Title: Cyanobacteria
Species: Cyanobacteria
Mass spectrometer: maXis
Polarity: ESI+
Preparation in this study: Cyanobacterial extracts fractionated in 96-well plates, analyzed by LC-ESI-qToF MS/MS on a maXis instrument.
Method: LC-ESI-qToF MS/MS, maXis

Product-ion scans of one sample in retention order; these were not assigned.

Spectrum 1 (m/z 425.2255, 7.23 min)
peakList <- data.frame(peak_mz = c(105.077, 131.003, 146.074, 157.088, 175.147, 275.160, 281.189, 343.223, 345.236, 352.053, 366.076, 393.017, 423.219, 423.273),
  intensity = c(38, 34, 35, 36, 36, 39, 56, 88, 66, 38, 85, 36, 100, 41))

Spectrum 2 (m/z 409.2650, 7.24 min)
peakList <- data.frame(peak_mz = c(133.103, 205.086, 221.115, 223.129, 303.157, 319.152, 321.171, 322.204, 335.184, 336.075, 361.235, 362.241, 377.232, 407.058),
  intensity = c(16, 19, 30, 39, 26, 33, 45, 17, 25, 22, 100, 21, 16, 18))

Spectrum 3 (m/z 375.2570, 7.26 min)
peakList <- data.frame(peak_mz = c(117.069, 149.014, 157.084, 159.114, 165.089, 200.998, 207.136, 239.101, 278.147, 291.165, 311.159, 317.031, 359.046, 373.232),
  intensity = c(46, 46, 47, 61, 50, 47, 45, 70, 76, 50, 66, 73, 100, 71))

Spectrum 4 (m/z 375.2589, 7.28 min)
peakList <- data.frame(peak_mz = c(102.092, 147.117, 163.114, 166.020, 205.143, 222.755, 223.133, 240.104, 247.071, 279.231, 290.124, 291.108, 373.200, 375.254),
  intensity = c(5, 6, 5, 5, 6, 6, 5, 6, 6, 6, 5, 6, 7, 100))

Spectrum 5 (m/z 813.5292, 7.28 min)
peakList <- data.frame(peak_mz = c(223.133, 235.132, 274.195, 275.163, 343.227, 344.233, 361.238, 362.242, 363.244, 369.242, 437.009, 472.984, 474.982, 476.978),
  intensity = c(12, 12, 5, 4, 8, 6, 100, 25, 6, 5, 7, 13, 8, 3))

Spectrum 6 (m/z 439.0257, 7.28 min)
peakList <- data.frame(peak_mz = c(109.067, 114.017, 129.068, 142.949, 187.082, 253.104, 343.231, 361.235, 378.077, 401.047, 437.024, 437.244, 437.288, 439.023),
  intensity = c(8, 7, 7, 7, 7, 9, 7, 18, 7, 8, 68, 16, 9, 100))

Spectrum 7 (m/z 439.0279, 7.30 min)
peakList <- data.frame(peak_mz = c(119.085, 147.078, 157.105, 202.144, 343.226, 353.128, 357.206, 358.214, 361.236, 371.262, 437.026, 437.138, 437.238, 439.023),
  intensity = c(10, 7, 7, 9, 8, 8, 11, 8, 20, 9, 69, 9, 8, 100))

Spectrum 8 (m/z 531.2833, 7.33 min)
peakList <- data.frame(peak_mz = c(159.112, 217.121, 262.107, 302.151, 331.133, 361.221, 373.197, 420.289, 454.971, 481.238, 497.268, 499.247, 500.245, 529.317),
  intensity = c(30, 29, 27, 37, 82, 32, 30, 28, 30, 34, 64, 100, 63, 38))

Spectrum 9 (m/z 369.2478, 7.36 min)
peakList <- data.frame(peak_mz = c(125.091, 133.029, 140.088, 141.091, 147.079, 157.102, 165.125, 193.050, 195.083, 277.194, 284.327, 321.247, 329.172, 367.224),
  intensity = c(9, 14, 9, 9, 9, 9, 8, 11, 11, 8, 8, 8, 31, 100))

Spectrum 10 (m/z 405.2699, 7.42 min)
peakList <- data.frame(peak_mz = c(122.941, 178.074, 188.990, 205.087, 211.012, 221.115, 254.020, 329.175, 337.234, 343.220, 375.212, 376.963, 403.240, 403.285),
  intensity = c(100, 35, 29, 88, 34, 38, 47, 36, 70, 30, 34, 36, 69, 30))

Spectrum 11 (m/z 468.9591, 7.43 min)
peakList <- data.frame(peak_mz = c(125.014, 129.015, 412.995, 428.973, 429.960, 430.464, 430.975, 431.972, 432.970, 433.975, 434.967, 451.313, 466.949, 467.280),
  intensity = c(21, 15, 14, 28, 14, 15, 57, 13, 100, 18, 78, 13, 65, 14))

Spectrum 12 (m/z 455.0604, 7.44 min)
peakList <- data.frame(peak_mz = c(115.055, 126.933, 381.094, 385.229, 411.259, 414.995, 417.074, 418.081, 419.074, 420.076, 421.066, 452.898, 453.053, 453.293),
  intensity = c(9, 10, 8, 9, 7, 10, 34, 18, 31, 7, 10, 8, 100, 8))

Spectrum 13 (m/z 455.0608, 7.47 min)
peakList <- data.frame(peak_mz = c(125.098, 126.938, 165.070, 396.018, 413.498, 413.989, 414.985, 417.077, 418.083, 419.071, 420.077, 420.995, 421.069, 453.053),
  intensity = c(17, 17, 21, 15, 15, 24, 37, 54, 19, 46, 30, 18, 15, 100))

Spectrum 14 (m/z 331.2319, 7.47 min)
peakList <- data.frame(peak_mz = c(117.070, 129.068, 131.085, 143.089, 145.103, 147.117, 149.026, 157.101, 159.118, 187.116, 265.197, 275.196, 329.177, 329.248),
  intensity = c(27, 25, 32, 26, 24, 41, 23, 21, 20, 19, 23, 23, 20, 100))

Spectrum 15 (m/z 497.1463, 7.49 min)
peakList <- data.frame(peak_mz = c(158.083, 159.120, 278.225, 357.110, 358.116, 359.108, 359.225, 360.101, 461.158, 462.159, 463.154, 464.157, 494.566, 495.567),
  intensity = c(8, 6, 6, 36, 14, 20, 7, 7, 100, 9, 73, 14, 8, 8))

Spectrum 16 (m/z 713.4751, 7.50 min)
peakList <- data.frame(peak_mz = c(223.129, 303.155, 331.196, 337.232, 343.223, 344.224, 347.256, 348.259, 353.171, 353.211, 385.235, 387.250, 391.242, 395.249),
  intensity = c(17, 50, 14, 14, 100, 43, 39, 27, 34, 22, 40, 20, 67, 17))

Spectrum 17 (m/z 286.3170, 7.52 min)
peakList <- data.frame(peak_mz = c(91.059, 138.999, 185.096, 196.071, 196.997, 204.979, 209.005, 217.007, 218.017, 224.968, 235.107, 236.054, 254.009, 284.290),
  intensity = c(70, 73, 73, 73, 86, 84, 84, 92, 89, 80, 100, 77, 92, 100))

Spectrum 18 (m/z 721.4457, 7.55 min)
peakList <- data.frame(peak_mz = c(276.166, 303.158, 304.160, 331.133, 353.172, 353.214, 359.214, 361.231, 389.263, 391.245, 392.246, 393.255, 718.397, 719.392),
  intensity = c(8, 89, 32, 5, 11, 5, 6, 10, 7, 100, 34, 6, 5, 8))

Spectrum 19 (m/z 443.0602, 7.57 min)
peakList <- data.frame(peak_mz = c(145.100, 245.195, 305.167, 333.123, 368.094, 369.103, 371.102, 372.089, 405.077, 406.078, 407.072, 408.074, 410.943, 441.054),
  intensity = c(9, 7, 6, 9, 8, 11, 10, 8, 27, 10, 40, 12, 9, 100))

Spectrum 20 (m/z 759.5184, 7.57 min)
peakList <- data.frame(peak_mz = c(207.098, 276.168, 303.157, 304.158, 305.165, 337.235, 343.224, 344.229, 353.177, 361.236, 391.246, 392.250, 393.262, 394.266),
  intensity = c(12, 11, 100, 22, 8, 22, 49, 8, 11, 8, 92, 29, 20, 11))

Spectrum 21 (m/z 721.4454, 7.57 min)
peakList <- data.frame(peak_mz = c(223.136, 267.170, 271.101, 275.160, 303.155, 304.160, 343.226, 353.168, 361.235, 362.234, 385.236, 391.246, 392.246, 393.261),
  intensity = c(12, 10, 10, 21, 85, 16, 22, 13, 14, 17, 13, 100, 23, 18))

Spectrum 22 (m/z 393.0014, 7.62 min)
peakList <- data.frame(peak_mz = c(207.132, 223.130, 275.161, 276.171, 277.174, 303.156, 305.172, 307.187, 321.059, 337.107, 349.052, 361.236, 375.162, 391.281),
  intensity = c(14, 31, 76, 100, 45, 14, 14, 20, 34, 15, 14, 34, 14, 28))

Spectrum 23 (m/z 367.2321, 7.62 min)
peakList <- data.frame(peak_mz = c(105.070, 149.024, 151.114, 155.066, 159.099, 177.136, 185.093, 249.911, 269.198, 323.271, 349.333, 357.184, 365.217, 365.267),
  intensity = c(10, 8, 8, 9, 9, 9, 8, 8, 9, 8, 8, 9, 12, 100))

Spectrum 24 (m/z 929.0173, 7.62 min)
peakList <- data.frame(peak_mz = c(437.022, 438.025, 439.020, 440.023, 441.017, 442.021, 443.014, 473.000, 474.002, 474.997, 476.000, 476.994, 477.996, 478.991),
  intensity = c(25, 6, 53, 12, 28, 4, 5, 40, 8, 100, 19, 71, 14, 19))

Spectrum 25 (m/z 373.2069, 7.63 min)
peakList <- data.frame(peak_mz = c(117.071, 123.114, 140.854, 147.111, 163.159, 169.045, 192.115, 207.056, 223.163, 294.239, 296.215, 311.226, 371.183, 371.257),
  intensity = c(6, 5, 6, 5, 5, 5, 5, 15, 5, 5, 5, 5, 9, 100))

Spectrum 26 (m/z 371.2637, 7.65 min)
peakList <- data.frame(peak_mz = c(87.001, 129.072, 160.019, 179.068, 207.058, 229.124, 275.198, 276.221, 321.249, 327.237, 336.182, 351.186, 368.320, 369.235),
  intensity = c(27, 29, 25, 38, 56, 27, 25, 27, 25, 26, 37, 34, 26, 100))

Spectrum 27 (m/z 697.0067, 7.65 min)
peakList <- data.frame(peak_mz = c(363.061, 380.047, 381.047, 382.046, 398.037, 399.035, 400.033, 401.032, 417.016, 435.012, 436.009, 643.030, 644.023, 645.517),
  intensity = c(50, 46, 99, 74, 35, 100, 70, 63, 35, 58, 82, 37, 47, 38))

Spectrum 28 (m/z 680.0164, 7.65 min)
peakList <- data.frame(peak_mz = c(169.110, 229.117, 343.224, 344.224, 347.252, 357.195, 359.221, 364.067, 380.040, 381.043, 400.033, 419.019, 661.392, 677.417),
  intensity = c(25, 20, 100, 27, 23, 17, 18, 22, 19, 43, 26, 22, 25, 29))

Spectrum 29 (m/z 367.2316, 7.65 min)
peakList <- data.frame(peak_mz = c(93.068, 121.099, 180.104, 181.067, 195.096, 198.102, 215.177, 223.151, 233.103, 235.207, 335.076, 352.131, 365.137, 365.267),
  intensity = c(13, 16, 13, 13, 17, 13, 15, 13, 21, 14, 14, 16, 19, 100))

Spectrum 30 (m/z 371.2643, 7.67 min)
peakList <- data.frame(peak_mz = c(121.104, 151.113, 155.085, 157.099, 171.117, 185.100, 207.065, 223.152, 289.199, 291.163, 313.219, 353.243, 368.223, 369.234),
  intensity = c(45, 51, 66, 48, 45, 43, 69, 45, 46, 51, 51, 49, 70, 100))

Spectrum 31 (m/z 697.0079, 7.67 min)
peakList <- data.frame(peak_mz = c(347.255, 363.059, 371.258, 372.258, 375.252, 381.048, 382.047, 398.038, 399.033, 400.034, 418.019, 435.015, 436.008, 642.033),
  intensity = c(56, 40, 100, 47, 60, 83, 57, 44, 45, 39, 46, 41, 69, 52))

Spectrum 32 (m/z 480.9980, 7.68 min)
peakList <- data.frame(peak_mz = c(105.069, 134.129, 225.144, 347.256, 364.681, 440.023, 441.016, 442.016, 443.014, 444.018, 446.016, 449.016, 477.990, 478.987),
  intensity = c(9, 9, 9, 12, 9, 16, 100, 59, 85, 21, 10, 19, 14, 45))

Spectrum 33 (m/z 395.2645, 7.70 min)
peakList <- data.frame(peak_mz = c(151.077, 159.039, 162.025, 163.116, 194.102, 196.118, 223.130, 223.166, 241.189, 271.082, 359.222, 361.234, 393.210, 393.246),
  intensity = c(15, 15, 15, 15, 17, 15, 100, 17, 15, 19, 15, 17, 37, 18))

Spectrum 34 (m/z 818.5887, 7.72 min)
peakList <- data.frame(peak_mz = c(72.996, 209.140, 268.101, 343.226, 344.229, 347.258, 361.226, 367.225, 387.246, 388.258, 419.310, 542.326, 815.512, 816.505),
  intensity = c(35, 43, 62, 76, 40, 38, 54, 62, 37, 40, 36, 100, 59, 38))

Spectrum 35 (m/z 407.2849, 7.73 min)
peakList <- data.frame(peak_mz = c(135.080, 150.970, 172.113, 175.076, 206.098, 223.129, 317.102, 335.201, 365.205, 367.223, 370.049, 370.298, 378.990, 391.216),
  intensity = c(34, 37, 42, 33, 35, 48, 33, 33, 100, 69, 33, 33, 33, 62))

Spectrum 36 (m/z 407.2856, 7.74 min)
peakList <- data.frame(peak_mz = c(122.935, 165.050, 188.986, 191.062, 213.024, 263.161, 295.154, 296.999, 349.064, 365.200, 367.223, 368.232, 378.982, 391.208),
  intensity = c(58, 42, 41, 32, 46, 40, 46, 36, 39, 39, 100, 34, 46, 36))

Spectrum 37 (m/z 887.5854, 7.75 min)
peakList <- data.frame(peak_mz = c(439.020, 441.010, 453.233, 472.995, 474.996, 475.997, 476.989, 478.989, 515.242, 531.233, 548.244, 591.258, 592.256, 609.269),
  intensity = c(15, 13, 15, 33, 100, 18, 22, 13, 13, 14, 13, 27, 27, 18))

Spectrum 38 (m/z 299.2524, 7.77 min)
peakList <- data.frame(peak_mz = c(109.100, 131.085, 140.939, 175.123, 187.146, 188.092, 201.091, 205.190, 227.156, 227.949, 250.138, 251.201, 253.217, 261.099),
  intensity = c(61, 58, 55, 62, 67, 68, 58, 55, 56, 60, 66, 100, 86, 64))

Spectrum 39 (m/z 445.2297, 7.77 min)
peakList <- data.frame(peak_mz = c(116.057, 161.136, 170.002, 189.051, 241.075, 247.125, 398.101, 405.043, 406.043, 407.036, 413.046, 443.023, 443.277, 443.329),
  intensity = c(49, 50, 50, 50, 54, 51, 53, 63, 58, 62, 63, 61, 100, 77))

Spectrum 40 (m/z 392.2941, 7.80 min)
peakList <- data.frame(peak_mz = c(123.079, 235.133, 261.146, 275.165, 291.035, 303.158, 304.164, 309.037, 337.077, 345.238, 359.223, 361.229, 389.268, 390.268),
  intensity = c(23, 20, 21, 20, 21, 50, 57, 23, 24, 21, 35, 25, 100, 64))

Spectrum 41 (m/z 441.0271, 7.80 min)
peakList <- data.frame(peak_mz = c(119.087, 162.088, 295.195, 400.035, 401.046, 402.050, 403.042, 404.048, 405.039, 406.040, 407.040, 438.020, 439.021, 441.026),
  intensity = c(2, 2, 2, 5, 27, 15, 100, 18, 36, 12, 7, 3, 8, 8))

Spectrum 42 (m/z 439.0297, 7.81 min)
peakList <- data.frame(peak_mz = c(363.246, 371.262, 399.038, 400.032, 401.046, 402.049, 403.044, 404.044, 405.042, 406.046, 407.050, 437.031, 437.113, 437.246),
  intensity = c(3, 3, 5, 3, 79, 30, 100, 21, 36, 9, 3, 7, 3, 5))

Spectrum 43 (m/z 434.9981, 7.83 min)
peakList <- data.frame(peak_mz = c(220.006, 247.169, 321.042, 323.035, 329.023, 357.025, 385.015, 398.038, 401.046, 402.050, 403.043, 417.041, 419.036, 433.295),
  intensity = c(4, 4, 6, 5, 3, 6, 6, 6, 100, 17, 31, 3, 3, 4))

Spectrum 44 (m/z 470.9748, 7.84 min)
peakList <- data.frame(peak_mz = c(414.007, 416.012, 432.990, 433.992, 434.990, 435.992, 436.986, 437.991, 438.983, 468.280, 468.311, 468.969, 469.305, 469.404),
  intensity = c(7, 7, 40, 17, 100, 19, 40, 9, 6, 5, 7, 53, 7, 5))

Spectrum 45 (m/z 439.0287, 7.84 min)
peakList <- data.frame(peak_mz = c(170.985, 256.143, 274.149, 275.161, 323.269, 363.253, 401.047, 402.049, 403.044, 404.049, 405.045, 406.039, 437.238, 439.025),
  intensity = c(10, 11, 12, 17, 12, 22, 54, 12, 100, 34, 30, 10, 18, 24))

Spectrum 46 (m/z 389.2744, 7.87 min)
peakList <- data.frame(peak_mz = c(73.950, 95.093, 135.081, 137.003, 171.125, 215.112, 246.172, 258.158, 299.156, 300.165, 357.243, 369.292, 387.107, 387.251),
  intensity = c(34, 43, 59, 37, 37, 35, 35, 79, 48, 37, 45, 38, 36, 100))

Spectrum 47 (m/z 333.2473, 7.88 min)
peakList <- data.frame(peak_mz = c(131.088, 133.100, 145.104, 157.100, 161.128, 163.154, 173.133, 183.116, 187.147, 267.213, 275.237, 287.180, 293.178, 331.264),
  intensity = c(29, 34, 42, 29, 29, 27, 36, 34, 29, 49, 24, 25, 33, 100))

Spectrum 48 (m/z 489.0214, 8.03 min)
peakList <- data.frame(peak_mz = c(153.084, 165.135, 330.235, 345.245, 451.035, 452.038, 453.033, 454.029, 455.035, 456.029, 457.026, 487.012, 487.296, 487.333),
  intensity = c(9, 9, 10, 11, 91, 12, 100, 24, 31, 10, 15, 25, 11, 11))

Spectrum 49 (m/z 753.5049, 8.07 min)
peakList <- data.frame(peak_mz = c(223.138, 325.217, 345.241, 346.243, 349.269, 357.200, 361.238, 387.250, 391.279, 427.255, 429.264, 430.264, 709.375, 711.377),
  intensity = c(19, 10, 100, 24, 12, 14, 13, 18, 28, 11, 21, 12, 10, 15))

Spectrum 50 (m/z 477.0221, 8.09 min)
peakList <- data.frame(peak_mz = c(223.129, 350.845, 403.059, 439.036, 440.043, 441.034, 442.039, 443.033, 444.034, 444.195, 445.059, 457.032, 475.020, 475.290),
  intensity = c(8, 6, 7, 67, 16, 100, 22, 44, 10, 6, 12, 7, 17, 7))

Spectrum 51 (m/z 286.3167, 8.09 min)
peakList <- data.frame(peak_mz = c(129.067, 134.974, 145.101, 148.119, 187.113, 209.129, 214.045, 219.109, 223.202, 231.042, 232.039, 253.194, 268.307, 284.306),
  intensity = c(52, 52, 100, 51, 57, 68, 61, 64, 52, 62, 68, 52, 54, 91))

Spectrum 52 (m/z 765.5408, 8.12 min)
peakList <- data.frame(peak_mz = c(223.130, 230.129, 341.174, 345.233, 347.247, 359.218, 361.239, 387.246, 391.279, 395.281, 439.192, 565.384, 763.340, 763.450),
  intensity = c(36, 41, 36, 81, 43, 48, 37, 44, 57, 38, 35, 38, 36, 100))

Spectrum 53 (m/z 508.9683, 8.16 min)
peakList <- data.frame(peak_mz = c(435.008, 436.011, 437.006, 438.009, 439.003, 470.984, 471.985, 472.982, 473.986, 474.979, 475.983, 476.976, 506.961, 507.330),
  intensity = c(30, 7, 27, 7, 30, 63, 12, 100, 15, 60, 22, 12, 14, 14))

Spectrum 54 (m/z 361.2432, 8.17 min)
peakList <- data.frame(peak_mz = c(109.100, 138.030, 139.037, 147.122, 153.127, 157.105, 205.122, 217.158, 217.196, 218.158, 235.207, 274.177, 307.157, 359.224),
  intensity = c(28, 39, 100, 27, 30, 31, 34, 87, 29, 32, 66, 27, 40, 36))

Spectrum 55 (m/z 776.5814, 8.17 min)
peakList <- data.frame(peak_mz = c(150.108, 177.087, 191.107, 203.081, 217.118, 301.222, 310.174, 327.195, 345.204, 345.245, 381.281, 389.267, 443.283, 459.234),
  intensity = c(54, 64, 45, 42, 61, 52, 53, 46, 59, 43, 57, 58, 42, 100))

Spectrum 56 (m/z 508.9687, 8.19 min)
peakList <- data.frame(peak_mz = c(435.015, 436.017, 437.012, 438.011, 439.011, 470.992, 471.994, 472.987, 473.993, 474.986, 475.996, 506.967, 507.331, 508.966),
  intensity = c(43, 11, 29, 15, 17, 54, 28, 100, 40, 65, 13, 19, 9, 26))

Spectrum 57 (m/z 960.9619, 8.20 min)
peakList <- data.frame(peak_mz = c(435.012, 437.010, 438.013, 439.010, 470.991, 472.987, 473.994, 474.984, 506.967, 508.965, 509.967, 510.964, 511.964, 512.960),
  intensity = c(31, 70, 32, 38, 42, 92, 22, 64, 42, 100, 20, 81, 34, 33))

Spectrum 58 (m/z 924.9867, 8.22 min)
peakList <- data.frame(peak_mz = c(435.015, 436.019, 437.014, 438.017, 439.010, 440.017, 441.009, 470.994, 471.997, 472.992, 473.995, 474.989, 475.992, 476.986),
  intensity = c(26, 4, 41, 7, 26, 4, 5, 38, 10, 100, 15, 65, 9, 20))

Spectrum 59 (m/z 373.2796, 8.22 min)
peakList <- data.frame(peak_mz = c(129.072, 131.087, 141.077, 159.122, 173.105, 195.120, 215.152, 267.221, 277.230, 327.239, 355.271, 370.251, 371.260, 373.283),
  intensity = c(7, 7, 8, 7, 8, 7, 9, 7, 7, 14, 10, 7, 11, 100))

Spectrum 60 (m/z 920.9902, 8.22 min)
peakList <- data.frame(peak_mz = c(434.010, 435.016, 436.017, 437.015, 438.015, 439.011, 470.994, 471.997, 472.991, 473.995, 474.989, 475.991, 476.985, 642.018),
  intensity = c(3, 39, 6, 35, 5, 11, 79, 9, 100, 14, 47, 6, 7, 3))
